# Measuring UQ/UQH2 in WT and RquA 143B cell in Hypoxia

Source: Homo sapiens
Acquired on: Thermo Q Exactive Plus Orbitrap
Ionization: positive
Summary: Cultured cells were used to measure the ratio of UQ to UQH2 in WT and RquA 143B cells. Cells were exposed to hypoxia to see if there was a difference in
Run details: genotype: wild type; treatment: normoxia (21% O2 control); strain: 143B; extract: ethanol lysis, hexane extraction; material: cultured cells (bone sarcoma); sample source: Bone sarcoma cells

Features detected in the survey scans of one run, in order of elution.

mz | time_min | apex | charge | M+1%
685.437 | 0.74 | 8.8e4 | 1 | 48
996.825 | 0.74 | 8.7e4 | - | -
826.857 | 0.74 | 7.1e4 | - | -
949.325 | 0.74 | 6.8e4 | - | -
974.488 | 0.74 | 6.7e4 | - | -
752.785 | 0.74 | 6.3e4 | - | -
902.316 | 0.74 | 5.2e4 | - | -
788.959 | 0.74 | 4.3e4 | - | -
984.765 | 0.74 | 1.5e5 | - | -
941.319 | 0.74 | 1.4e5 | 2 | 67
873.330 | 0.74 | 1.2e5 | 2 | 69
894.847 | 0.74 | 9.2e4 | - | -
860.843 | 0.74 | 7.9e4 | - | -
936.306 | 0.74 | 6.5e4 | 2 | 166
792.849 | 0.74 | 6.2e4 | - | -
997.504 | 0.74 | 5.7e4 | - | -
868.325 | 0.74 | 5.1e4 | - | -
608.882 | 0.74 | 4.9e4 | - | -
736.858 | 0.75 | 2.6e5 | 1 | 16
780.804 | 0.75 | 2.5e5 | - | -
848.791 | 0.75 | 2.3e5 | - | -
867.815 | 0.75 | 1.6e5 | 1 | 56
668.872 | 0.75 | 1.6e5 | 1 | 18
832.821 | 0.75 | 1.0e5 | - | -
765.833 | 0.75 | 1.0e5 | 1 | 51
900.806 | 0.75 | 9.8e4 | - | -
962.832 | 0.75 | 9.8e4 | 1 | 36
928.835 | 0.75 | 9.8e4 | 1 | 31
805.346 | 0.75 | 8.1e4 | - | -
983.348 | 0.75 | 7.9e4 | - | -
951.858 | 0.75 | 7.0e4 | - | -
970.305 | 0.75 | 6.7e4 | 2 | 164
760.525 | 0.75 | 6.4e4 | - | -
945.804 | 0.75 | 5.4e4 | - | -
737.361 | 0.75 | 5.0e4 | 2 | 81
714.820 | 0.75 | 4.3e4 | 1 | 59
971.825 | 0.75 | 4.2e4 | - | -
931.518 | 0.75 | 2.7e5 | - | -
935.803 | 0.75 | 2.0e5 | 1 | 55
901.809 | 0.75 | 1.9e5 | 1 | 49
975.333 | 0.75 | 1.2e5 | - | -
839.343 | 0.75 | 9.8e4 | - | -
968.797 | 0.75 | 9.4e4 | - | -
771.354 | 0.75 | 7.1e4 | - | -
864.521 | 0.75 | 6.5e4 | 1 | 30
933.539 | 0.75 | 6.3e4 | - | -
847.379 | 0.75 | 5.5e4 | - | -
957.803 | 0.75 | 5.1e4 | - | -
944.825 | 0.75 | 4.4e4 | - | -
696.846 | 0.75 | 1.4e5 | - | -
948.492 | 0.75 | 8.1e4 | - | -
908.534 | 0.75 | 7.7e4 | - | -
973.491 | 0.75 | 1.5e5 | - | -
764.831 | 0.75 | 1.2e5 | - | -
999.499 | 0.75 | 6.7e4 | - | -
975.509 | 0.75 | 6.3e4 | 1 | 54
840.549 | 0.75 | 5.2e4 | - | -
713.818 | 0.75 | 4.5e4 | - | -
763.823 | 0.75 | 4.2e4 | - | -
905.504 | 0.76 | 2.2e5 | 1 | 37
916.778 | 0.76 | 1.9e5 | 1 | 29
812.513 | 0.76 | 1.9e5 | - | -
808.846 | 0.76 | 4.3e4 | - | -
957.335 | 0.76 | 4.3e4 | - | -
948.806 | 0.76 | 1.4e5 | - | -
880.817 | 0.76 | 1.3e5 | - | -
977.784 | 0.76 | 7.3e4 | 1 | 75
744.848 | 0.76 | 6.8e4 | - | -
909.790 | 0.76 | 6.4e4 | 1 | 74
982.785 | 0.76 | 1.8e5 | 1 | 31
932.525 | 0.76 | 1.2e5 | - | -
991.792 | 0.76 | 8.3e4 | - | -
812.835 | 0.76 | 7.9e4 | - | -
943.791 | 0.76 | 6.7e4 | - | -
944.810 | 0.76 | 5.5e4 | - | -
888.517 | 0.76 | 4.8e4 | - | -
841.802 | 0.76 | 4.6e4 | 1 | 65
918.799 | 0.76 | 4.5e4 | - | -
781.801 | 0.76 | 4.5e4 | - | -
914.794 | 0.76 | 1.8e5 | - | -
820.525 | 0.76 | 9.2e4 | 1 | 45
875.802 | 0.76 | 4.9e4 | - | -
846.801 | 0.77 | 1.6e5 | 1 | 15
985.771 | 0.77 | 6.1e4 | - | -
849.787 | 0.77 | 5.0e4 | - | -
850.805 | 0.77 | 4.3e4 | - | -
888.790 | 0.77 | 1.0e5 | 1 | 37
980.757 | 0.77 | 1.8e5 | 1 | 28
923.785 | 0.77 | 1.5e5 | 1 | 72
855.801 | 0.77 | 1.4e5 | - | -
956.775 | 0.77 | 1.2e5 | - | -
992.784 | 0.77 | 8.3e4 | - | -
952.816 | 0.77 | 4.8e4 | - | -
666.240 | 0.77 | 4.6e4 | - | -
735.935 | 0.77 | 4.5e4 | - | -
776.794 | 0.77 | 2.5e5 | - | -
844.782 | 0.77 | 2.3e5 | - | -
912.770 | 0.77 | 2.1e5 | - | -
710.811 | 0.77 | 1.4e5 | - | -
856.810 | 0.77 | 1.3e5 | 1 | 25
796.774 | 0.77 | 9.9e4 | - | -
932.761 | 0.77 | 8.9e4 | 1 | 36
923.510 | 0.77 | 4.3e4 | - | -
642.818 | 0.78 | 1.5e5 | - | -
778.807 | 0.78 | 1.4e5 | - | -
760.515 | 0.78 | 7.1e4 | - | -
871.795 | 0.78 | 7.1e4 | - | -
642.239 | 0.78 | 6.6e4 | 1 | 32
972.750 | 0.78 | 6.3e4 | - | -
990.458 | 0.78 | 4.5e4 | - | -
872.788 | 0.78 | 1.1e5 | - | -
930.759 | 0.78 | 9.5e4 | - | -
939.757 | 0.78 | 7.8e4 | - | -
921.480 | 0.78 | 6.8e4 | - | -
904.747 | 0.78 | 6.0e4 | - | -
998.741 | 0.78 | 5.5e4 | - | -
804.800 | 0.78 | 1.2e5 | - | -
792.761 | 0.78 | 1.2e5 | - | -
728.787 | 0.78 | 1.2e5 | 1 | 20
830.839 | 0.78 | 1.1e5 | - | -
888.772 | 0.78 | 9.1e4 | - | -
864.763 | 0.78 | 8.9e4 | - | -
862.759 | 0.78 | 8.8e4 | - | -
803.788 | 0.78 | 7.9e4 | - | -
922.478 | 0.78 | 6.8e4 | - | -
667.941 | 0.78 | 5.1e4 | - | -
710.226 | 0.78 | 4.3e4 | 1 | 28
954.747 | 0.79 | 1.9e5 | - | -
996.729 | 0.79 | 8.0e4 | - | -
794.763 | 0.79 | 7.9e4 | - | -
836.775 | 0.79 | 4.6e4 | - | -
663.380 | 0.79 | 8.4e4 | - | -
949.500 | 0.79 | 5.5e4 | 1 | 38
948.741 | 0.79 | 4.3e4 | - | -
818.774 | 0.79 | 2.3e5 | 1 | 12
886.763 | 0.79 | 2.1e5 | 1 | 17
600.832 | 0.79 | 1.3e5 | - | -
928.742 | 0.79 | 1.1e5 | - | -
808.728 | 0.79 | 5.3e4 | - | -
989.464 | 0.79 | 5.3e4 | - | -
946.729 | 0.79 | 4.8e4 | - | -
750.775 | 0.79 | 2.4e5 | - | -
656.796 | 0.79 | 1.7e5 | - | -
660.804 | 0.79 | 1.3e5 | - | -
860.755 | 0.79 | 1.1e5 | - | -
726.769 | 0.79 | 8.0e4 | - | -
812.739 | 0.79 | 4.8e4 | - | -
724.782 | 0.80 | 1.6e5 | - | -
910.561 | 0.80 | 8.9e4 | - | -
752.780 | 0.80 | 7.5e4 | - | -
700.769 | 0.80 | 5.2e4 | - | -
817.554 | 0.80 | 4.7e4 | - | -
880.735 | 0.80 | 4.4e4 | - | -
902.729 | 0.80 | 9.1e4 | - | -
658.792 | 0.80 | 8.8e4 | - | -
616.809 | 0.80 | 8.0e4 | - | -
970.717 | 0.80 | 7.9e4 | - | -
946.468 | 0.80 | 7.7e4 | - | -
922.482 | 0.80 | 6.5e4 | - | -
906.518 | 0.80 | 6.1e4 | - | -
744.760 | 0.80 | 5.4e4 | - | -
878.730 | 0.80 | 5.4e4 | - | -
768.754 | 0.80 | 5.0e4 | - | -
632.781 | 0.80 | 4.9e4 | - | -
834.745 | 0.80 | 1.1e5 | 1 | 13
878.476 | 0.80 | 1.1e5 | 1 | 55
947.490 | 0.80 | 8.7e4 | - | -
740.753 | 0.80 | 7.6e4 | 1 | 13
608.791 | 0.80 | 6.3e4 | - | -
876.722 | 0.80 | 6.0e4 | - | -
810.755 | 0.80 | 4.5e4 | - | -
986.689 | 0.80 | 4.4e4 | - | -
766.755 | 0.80 | 1.1e5 | - | -
738.528 | 0.80 | 1.0e5 | - | -
808.738 | 0.80 | 6.7e4 | - | -
676.775 | 0.80 | 6.4e4 | 1 | 18
742.762 | 0.80 | 4.9e4 | - | -
800.528 | 0.80 | 4.2e4 | - | -
920.475 | 0.81 | 1.5e5 | 1 | 57
630.787 | 0.81 | 1.3e5 | 1 | 11
698.774 | 0.81 | 1.2e5 | 1 | 14
988.463 | 0.81 | 1.0e5 | - | -
604.782 | 0.81 | 9.0e4 | - | -
896.470 | 0.81 | 6.0e4 | - | -
964.458 | 0.81 | 4.4e4 | - | -
672.770 | 0.81 | 9.6e4 | 1 | 13
606.779 | 0.81 | 5.7e4 | - | -
714.746 | 0.81 | 5.7e4 | - | -
850.715 | 0.81 | 5.4e4 | - | -
962.451 | 0.81 | 4.9e4 | - | -
909.545 | 0.81 | 2.1e5 | - | -
646.758 | 0.81 | 5.4e4 | - | -
688.744 | 0.81 | 4.4e4 | - | -
894.462 | 0.81 | 5.9e4 | 1 | 65
620.757 | 0.81 | 4.2e4 | - | -
810.485 | 0.82 | 2.1e5 | 1 | 49
949.541 | 0.82 | 9.6e4 | 1 | 45
936.441 | 0.82 | 6.8e4 | 1 | 53
923.499 | 0.82 | 6.7e4 | 1 | 43
933.561 | 0.82 | 5.4e4 | - | -
932.541 | 0.82 | 4.6e4 | - | -
784.482 | 0.82 | 6.2e4 | - | -
809.514 | 0.82 | 5.5e4 | - | -
802.481 | 0.82 | 5.1e4 | - | -
828.481 | 0.82 | 9.5e4 | 1 | 46
928.619 | 0.82 | 5.9e4 | - | -
868.461 | 0.83 | 1.2e5 | 1 | 58
826.454 | 0.83 | 8.7e4 | 1 | 49
806.505 | 0.83 | 1.6e5 | 1 | 46
925.519 | 0.83 | 1.2e5 | - | -
886.553 | 0.83 | 5.8e4 | - | -
926.534 | 0.83 | 5.5e4 | - | -
804.477 | 0.83 | 8.3e4 | 1 | 56
884.595 | 0.84 | 2.2e5 | - | -
901.522 | 0.84 | 7.1e4 | 1 | 54
889.574 | 0.84 | 4.4e4 | - | -
732.532 | 0.84 | 4.4e4 | - | -
914.448 | 0.84 | 4.3e4 | - | -
885.577 | 0.84 | 1.5e5 | - | -
886.569 | 0.84 | 6.0e4 | - | -
861.501 | 0.85 | 1.3e5 | - | -
609.526 | 0.85 | 6.9e4 | - | -
803.490 | 0.85 | 4.5e4 | - | -
845.523 | 0.85 | 4.5e4 | - | -
717.519 | 0.86 | 6.3e4 | - | -
789.471 | 0.87 | 2.2e5 | - | -
817.456 | 0.87 | 1.1e5 | - | -
718.523 | 0.87 | 7.9e4 | - | -
801.496 | 0.87 | 7.4e4 | 1 | 60
716.524 | 0.87 | 2.4e5 | - | -
701.534 | 0.87 | 2.2e5 | - | -
731.529 | 0.87 | 1.7e5 | - | -
674.511 | 0.87 | 1.5e5 | 1 | 46
804.469 | 0.87 | 5.4e4 | 1 | 65
854.574 | 0.88 | 8.4e4 | 1 | 47
811.511 | 0.89 | 4.5e4 | - | -
757.457 | 0.89 | 7.1e4 | 1 | 42
729.592 | 0.89 | 5.2e4 | - | -
762.543 | 0.90 | 1.8e5 | - | -
810.501 | 0.90 | 6.7e4 | - | -
676.525 | 0.90 | 6.3e4 | - | -
850.470 | 0.90 | 4.6e4 | - | -
767.542 | 0.90 | 2.5e5 | - | -
601.518 | 0.91 | 1.4e5 | 1 | 41
612.615 | 0.91 | 1.1e5 | - | -
614.624 | 0.91 | 9.8e4 | - | -
729.421 | 0.91 | 1.1e5 | 1 | 38
713.439 | 0.91 | 8.8e4 | 1 | 43
881.602 | 0.91 | 4.9e4 | - | -
883.438 | 0.91 | 4.8e4 | - | -
846.468 | 0.92 | 1.2e5 | - | -
763.550 | 0.92 | 1.0e5 | - | -
686.395 | 0.93 | 5.8e4 | - | -
864.579 | 0.93 | 4.5e4 | - | -
685.391 | 0.93 | 1.4e5 | - | -
722.472 | 0.93 | 1.2e5 | 1 | 39
669.417 | 0.94 | 1.1e5 | 1 | 41
647.437 | 0.94 | 5.4e4 | 1 | 36
880.593 | 0.95 | 9.2e4 | - | -
818.574 | 0.95 | 2.3e5 | - | -
847.474 | 0.95 | 6.7e4 | - | -
941.480 | 0.95 | 5.2e4 | - | -
887.568 | 0.95 | 1.8e5 | - | -
792.313 | 0.95 | 5.8e4 | - | -
884.439 | 0.95 | 5.1e4 | - | -
848.466 | 0.95 | 4.6e4 | - | -
652.535 | 0.95 | 1.6e5 | - | -
792.859 | 0.95 | 5.1e4 | - | -
820.591 | 0.95 | 4.4e4 | - | -
760.574 | 0.96 | 4.4e4 | - | -
641.365 | 0.96 | 1.6e5 | 1 | 37
625.392 | 0.96 | 1.3e5 | 1 | 34
603.412 | 0.96 | 6.4e4 | 1 | 42
792.248 | 0.96 | 5.8e4 | - | -
882.439 | 0.96 | 8.9e4 | - | -
732.548 | 0.96 | 7.2e4 | - | -
729.576 | 0.96 | 5.2e4 | - | -
892.476 | 0.96 | 6.1e4 | 1 | 59
786.616 | 0.96 | 4.8e4 | - | -
904.591 | 0.97 | 2.0e5 | - | -
634.411 | 0.98 | 1.4e5 | 1 | 37
729.590 | 0.98 | 5.3e4 | - | -
806.543 | 0.98 | 4.5e4 | - | -
690.503 | 0.99 | 8.6e4 | - | -
863.569 | 0.99 | 8.2e4 | - | -
688.529 | 0.99 | 1.3e5 | - | -
707.600 | 1.00 | 1.5e5 | - | -
689.551 | 1.00 | 7.6e4 | - | -
739.548 | 1.01 | 2.6e5 | - | -
625.519 | 1.01 | 9.4e4 | - | -
905.594 | 1.01 | 1.1e5 | 1 | 36
722.512 | 1.02 | 6.6e4 | - | -
806.541 | 1.02 | 4.6e4 | - | -
644.494 | 1.02 | 1.1e5 | 1 | 38
819.577 | 1.03 | 1.3e5 | - | -
623.301 | 1.03 | 4.9e4 | 1 | 33
888.572 | 1.04 | 9.4e4 | - | -
618.349 | 1.04 | 1.7e5 | 1 | 36
600.468 | 1.05 | 1.1e5 | 1 | 26
601.516 | 1.06 | 4.8e4 | - | -
758.223 | 1.06 | 4.6e4 | - | -
831.503 | 1.08 | 5.1e4 | - | -
805.572 | 1.09 | 5.1e4 | - | -
729.565 | 1.09 | 4.8e4 | - | -
729.587 | 1.10 | 4.7e4 | - | -
731.603 | 1.10 | 2.1e5 | - | -
601.527 | 1.10 | 4.5e4 | - | -
601.519 | 1.11 | 2.4e5 | 1 | 43
614.625 | 1.11 | 1.7e5 | - | -
701.408 | 1.11 | 1.4e5 | - | -
605.541 | 1.11 | 1.1e5 | - | -
632.635 | 1.11 | 9.5e4 | - | -
758.568 | 1.11 | 8.3e4 | 1 | 35
782.573 | 1.11 | 5.8e4 | - | -
760.597 | 1.11 | 5.5e4 | - | -
702.533 | 1.12 | 1.5e5 | - | -
600.381 | 1.13 | 4.5e4 | 1 | 52
658.510 | 1.17 | 1.4e5 | 1 | 36
830.496 | 1.17 | 5.6e4 | - | -
760.597 | 1.19 | 4.4e4 | - | -
806.507 | 1.20 | 7.9e4 | - | -
614.483 | 1.20 | 1.9e5 | 1 | 35
689.549 | 1.21 | 7.8e4 | - | -
802.586 | 1.21 | 7.1e4 | - | -
823.476 | 1.22 | 4.9e4 | - | -
717.590 | 1.23 | 9.7e4 | - | -
736.591 | 1.23 | 9.5e4 | - | -
772.563 | 1.23 | 7.2e4 | - | -
830.479 | 1.24 | 4.6e4 | - | -
737.594 | 1.26 | 4.9e4 | - | -
868.476 | 1.27 | 7.5e4 | - | -
760.594 | 1.27 | 7.0e4 | - | -
858.444 | 1.27 | 7.3e4 | - | -
729.560 | 1.27 | 4.8e4 | - | -
632.152 | 1.28 | 8.7e4 | 1 | 66
818.452 | 1.28 | 6.2e4 | 1 | 54
729.584 | 1.29 | 4.7e4 | - | -
822.469 | 1.30 | 9.0e4 | - | -
663.450 | 1.30 | 1.8e5 | - | -
717.606 | 1.31 | 1.1e5 | - | -
729.573 | 1.33 | 5.0e4 | - | -
807.497 | 1.33 | 6.0e4 | - | -
788.614 | 1.34 | 4.3e4 | - | -
672.524 | 1.35 | 5.9e4 | - | -
824.465 | 1.36 | 4.5e4 | - | -
765.562 | 1.37 | 8.4e4 | - | -
788.636 | 1.37 | 5.4e4 | - | -
717.586 | 1.39 | 9.0e4 | - | -
768.787 | 1.39 | 7.1e4 | - | -
852.495 | 1.39 | 5.4e4 | - | -
806.499 | 1.40 | 1.1e5 | - | -
812.496 | 1.41 | 4.7e4 | - | -
729.560 | 1.41 | 4.9e4 | - | -
662.521 | 1.42 | 4.6e4 | - | -
650.436 | 1.43 | 7.0e4 | 1 | 49
788.614 | 1.44 | 4.6e4 | - | -
791.537 | 1.44 | 2.7e5 | - | -
768.845 | 1.44 | 8.6e4 | - | -
690.516 | 1.44 | 4.8e4 | 1 | 43
717.586 | 1.45 | 8.6e4 | - | -
721.547 | 1.45 | 1.3e5 | - | -
768.263 | 1.46 | 9.3e4 | 1 | 44
762.524 | 1.46 | 6.2e4 | - | -
718.276 | 1.46 | 4.4e4 | - | -
788.614 | 1.47 | 4.6e4 | - | -
718.801 | 1.47 | 4.5e4 | - | -
702.528 | 1.48 | 4.9e4 | - | -
986.597 | 1.49 | 1.6e5 | - | -
987.604 | 1.49 | 1.0e5 | 1 | 37
897.608 | 1.50 | 5.2e4 | 1 | 70
702.521 | 1.52 | 4.9e4 | - | -
782.577 | 1.52 | 5.0e4 | - | -
844.459 | 1.53 | 4.2e4 | - | -
717.586 | 1.53 | 7.7e4 | - | -
690.513 | 1.54 | 4.3e4 | - | -
676.441 | 1.54 | 4.4e4 | - | -
806.519 | 1.55 | 9.0e4 | - | -
768.321 | 1.57 | 7.4e4 | - | -
806.501 | 1.57 | 9.0e4 | - | -
729.552 | 1.58 | 4.8e4 | - | -
657.233 | 1.59 | 1.1e5 | 1 | 30
702.526 | 1.59 | 4.5e4 | - | -
690.510 | 1.60 | 4.8e4 | - | -
806.527 | 1.60 | 8.2e4 | - | -
762.525 | 1.64 | 4.5e4 | 1 | 46
702.402 | 1.65 | 5.0e4 | - | -
729.556 | 1.65 | 4.7e4 | - | -
762.527 | 1.67 | 4.5e4 | - | -
680.514 | 1.68 | 2.2e5 | - | -
679.412 | 1.68 | 6.0e4 | - | -
678.899 | 1.68 | 6.8e4 | - | -
701.518 | 1.69 | 4.7e4 | - | -
702.409 | 1.70 | 6.1e4 | - | -
637.495 | 1.70 | 1.2e5 | 1 | 36
717.606 | 1.71 | 7.4e4 | - | -
729.551 | 1.71 | 4.2e4 | - | -
760.597 | 1.71 | 5.5e4 | - | -
702.518 | 1.71 | 4.7e4 | - | -
701.502 | 1.72 | 4.6e4 | - | -
788.615 | 1.72 | 4.8e4 | - | -
